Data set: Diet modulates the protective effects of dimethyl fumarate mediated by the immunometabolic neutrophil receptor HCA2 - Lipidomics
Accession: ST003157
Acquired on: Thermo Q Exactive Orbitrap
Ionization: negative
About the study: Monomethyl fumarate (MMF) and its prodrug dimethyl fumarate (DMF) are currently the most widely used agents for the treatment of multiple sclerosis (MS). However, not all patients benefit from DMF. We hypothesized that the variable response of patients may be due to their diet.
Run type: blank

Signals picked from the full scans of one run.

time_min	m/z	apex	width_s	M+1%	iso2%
1.96	621.272	3.5e4	8	-	-
1.96	615.255	3.3e4	8	-	-
1.96	581.312	3.2e4	9	-	-
1.96	741.059	3.1e4	10	-	-
1.96	377.161	3.0e4	9	-	-
1.96	479.065	2.9e4	10	-	-
1.96	309.152	2.8e4	9	-	-
1.96	627.073	2.7e4	9	-	-
1.96	403.053	2.7e4	9	-	-
1.96	547.052	2.7e4	12	-	-
1.96	545.095	2.6e4	8	-	-
1.96	413.081	2.3e4	9	-	-
1.96	667.055	2.2e4	10	-	-
1.96	412.095	2.1e4	10	-	-
1.96	549.130	2.0e4	10	-	-
1.96	315.041	1.9e4	30	-	-
1.99	463.093	6.7e4	10	-	-
1.99	585.290	6.1e4	8	-	-
1.99	605.084	5.7e4	10	-	-
1.99	304.914	5.1e4	63	-	-
1.99	265.162	4.8e4	8	-	-
1.99	275.165	4.3e4	10	-	-
1.99	417.228	3.8e4	10	-	-
1.99	673.071	3.5e4	10	-	-
1.99	401.122	3.5e4	9	-	-
1.99	611.101	3.3e4	12	-	-
1.99	411.077	3.2e4	10	-	-
1.99	831.251	3.2e4	9	-	-
1.99	525.063	2.6e4	12	-	-
1.99	809.046	2.5e4	10	-	-
1.99	549.054	2.0e4	6	-	-
1.99	825.234	1.9e4	8	-	-
2.01	803.033	2.4e4	12	-	-
2.01	522.891	2.2e4	41	-	-
2.04	365.140	3.6e4	12	-	-
2.08	485.068	1.9e4	10	-	-
2.18	387.156	3.2e4	14	-	-
2.22	394.151	4.7e4	11	18	-
2.22	415.317	2.7e4	11	-	-
2.25	377.161	4.0e4	11	24	-
2.25	369.127	1.8e4	15	-	-
2.27	455.142	2.5e4	17	-	-
2.27	645.089	2.2e4	10	-	-
2.29	396.146	7.4e4	12	19	-
2.29	441.126	5.8e4	11	22	-
2.29	447.143	3.1e4	12	-	-
2.29	323.168	2.9e4	17	24	-
2.29	509.113	2.6e4	12	-	-
2.29	645.327	2.3e4	10	-	-
2.29	571.084	1.8e4	8	-	-
2.31	515.130	4.0e4	12	-	-
2.31	583.118	2.1e4	12	-	-
2.31	523.988	2.0e4	10	-	-
2.34	577.101	2.1e4	14	-	-
2.36	521.990	3.2e4	11	-	-
2.36	421.188	2.7e4	10	-	-
2.36	532.019	2.6e4	11	-	-
2.36	438.178	1.8e4	8	-	-
2.38	421.226	2.7e4	11	-	-
2.41	557.273	2.5e4	9	40	-
2.48	599.358	2.3e4	9	-	-
2.52	529.305	6.6e4	10	25	-
2.52	514.893	4.7e4	25	-	-
2.52	429.153	4.3e4	11	-	-
2.52	491.124	3.1e4	11	-	-
2.55	423.137	4.8e4	9	-	-
2.55	559.111	4.1e4	8	-	-
2.55	633.115	3.6e4	12	-	-
2.55	617.358	2.5e4	11	-	-
2.55	643.072	2.5e4	8	-	-
2.55	276.160	2.4e4	8	-	-
2.55	701.103	2.3e4	12	-	-
2.55	1365.973	2.0e4	16	-	-
2.55	452.923	2.0e4	44	-	-
2.55	405.192	1.9e4	11	-	-
2.57	641.352	7.3e4	10	30	-
2.57	497.141	5.9e4	11	-	-
2.57	573.331	5.9e4	8	33	-
2.57	565.128	5.8e4	9	-	-
2.57	351.137	4.5e4	11	-	-
2.60	529.146	5.5e4	9	-	-
2.60	461.159	3.9e4	15	-	-
2.60	627.098	3.6e4	12	-	-
2.60	591.117	2.0e4	15	-	-
2.60	1265.980	2.0e4	36	-	-
2.62	455.142	5.8e4	14	17	-
2.62	387.156	3.5e4	8	-	-
2.62	597.134	3.2e4	13	-	-
2.62	383.142	3.1e4	8	-	-
2.62	337.184	2.3e4	17	-	-
2.64	673.357	2.8e4	7	-	-
2.64	411.254	2.7e4	9	-	-
2.64	523.129	2.3e4	15	-	-
2.66	666.060	7.9e4	12	52	-
2.68	466.294	8.0e4	10	28	-
2.68	594.302	3.3e4	9	-	-
2.68	730.278	2.2e4	8	-	-
2.71	662.290	2.0e4	10	-	-
2.77	604.349	3.2e4	11	35	-
2.77	438.263	2.5e4	11	23	-
2.84	559.375	2.8e4	11	32	-
2.93	409.236	4.9e4	11	22	-
2.93	520.910	3.9e4	46	-	-
2.93	582.881	3.1e4	73	-	-
2.93	656.886	2.0e4	41	-	-
2.95	588.898	3.9e4	42	-	-
2.95	469.158	3.6e4	14	28	-
2.95	475.175	2.8e4	15	-	-
2.95	405.192	2.6e4	9	-	-
2.95	650.869	2.5e4	41	-	-
2.95	611.150	2.5e4	15	-	-
2.95	422.183	2.4e4	9	-	-
2.95	408.190	1.9e4	15	-	-
2.95	664.884	1.8e4	63	-	-
2.97	596.896	2.4e4	44	-	-
2.97	367.231	2.4e4	16	-	-
2.97	602.913	2.0e4	31	72	-
2.97	443.349	2.0e4	11	-	-
2.97	724.873	1.9e4	18	-	-
3.00	424.178	4.0e4	12	31	-
3.02	395.244	4.0e4	10	22	-
3.02	543.162	3.5e4	11	29	-
3.02	596.010	2.6e4	11	-	-
3.02	311.201	2.3e4	49	-	-
3.02	707.393	1.9e4	7	-	-
3.04	525.322	4.5e4	8	-	-
3.04	606.039	3.3e4	10	39	-
3.06	598.854	2.1e4	45	-	-
3.06	394.890	2.1e4	12	-	-
3.09	643.328	2.3e4	7	-	-
3.09	534.926	2.0e4	41	-	-
3.29	903.297	6.8e4	16	-	-
3.29	622.229	6.7e4	19	-	-
3.35	541.270	7.3e4	8	-	-
3.43	1029.237	4.4e4	6	-	-
3.45	620.392	5.2e4	11	-	-
3.47	497.168	2.9e4	38	-	-
3.52	701.427	5.2e4	8	42	-
3.52	718.417	4.7e4	9	51	-
3.54	691.399	6.1e4	9	45	33
3.58	410.270	5.6e4	8	29	-
3.58	339.233	1.8e4	8	27	-
3.60	387.156	3.8e4	9	23	-
3.67	505.334	2.8e4	9	48	-
3.76	557.110	5.3e4	7	35	25
3.76	485.070	5.0e4	7	26	-
3.78	283.111	2.5e4	9	-	-
3.81	365.237	5.8e4	9	18	-
3.81	467.318	5.1e4	9	34	-
3.81	680.059	3.5e4	8	57	35
3.81	670.031	2.6e4	8	54	69
3.84	424.287	7.2e4	9	28	-
3.96	353.249	4.8e4	7	30	-
3.96	711.450	3.0e4	7	44	-
3.96	409.264	2.7e4	9	28	-
3.96	1009.594	2.4e4	9	75	-
3.96	726.459	1.8e4	9	56	-
4.01	637.413	6.4e4	9	39	11
4.01	367.265	4.7e4	10	31	-
4.01	581.386	2.1e4	8	-	-
4.04	340.203	1.7e4	54	-	-
4.08	667.423	2.1e4	7	39	-
4.08	412.308	2.0e4	7	22	-
4.08	635.397	1.9e4	9	45	-
4.10	990.562	3.8e4	8	55	18
4.15	713.133	2.1e4	7	54	-
4.15	503.314	1.8e4	7	-	-
4.15	457.318	1.8e4	14	34	-
4.17	349.242	3.3e4	8	19	-
4.22	842.100	5.0e4	9	44	28
4.22	815.081	2.7e4	9	50	62
4.22	797.115	2.5e4	8	36	-
4.24	754.078	2.5e4	8	-	-
4.24	447.308	2.2e4	8	-	-
4.24	409.312	1.9e4	19	44	-
4.24	481.333	1.8e4	29	-	-
4.24	945.577	1.8e4	14	73	-
4.27	395.244	3.8e4	9	24	-
4.27	983.569	2.7e4	8	56	47
4.27	993.599	2.6e4	8	-	-
4.27	655.161	2.2e4	8	33	-
4.30	744.050	2.1e4	8	39	45
4.30	1010.588	1.9e4	9	57	-
4.32	859.539	2.8e4	7	54	-
4.35	873.519	2.9e4	7	45	-
4.41	998.124	7.3e4	9	63	40
4.41	971.105	4.7e4	7	47	60
4.41	485.070	3.5e4	9	24	-
4.41	690.776	2.2e4	9	25	96
4.43	447.309	2.6e4	8	26	-
4.46	974.568	5.5e4	8	63	23
4.53	727.445	5.1e4	8	42	13
4.69	977.603	4.8e4	7	63	30
4.69	709.434	3.6e4	7	41	-
4.69	1059.505	2.6e4	7	65	-
4.69	1095.499	2.2e4	6	-	-
4.69	677.405	2.1e4	9	-	-
4.69	701.429	1.9e4	8	47	-
4.69	1093.500	1.9e4	6	-	-
4.69	1165.688	1.8e4	9	57	-
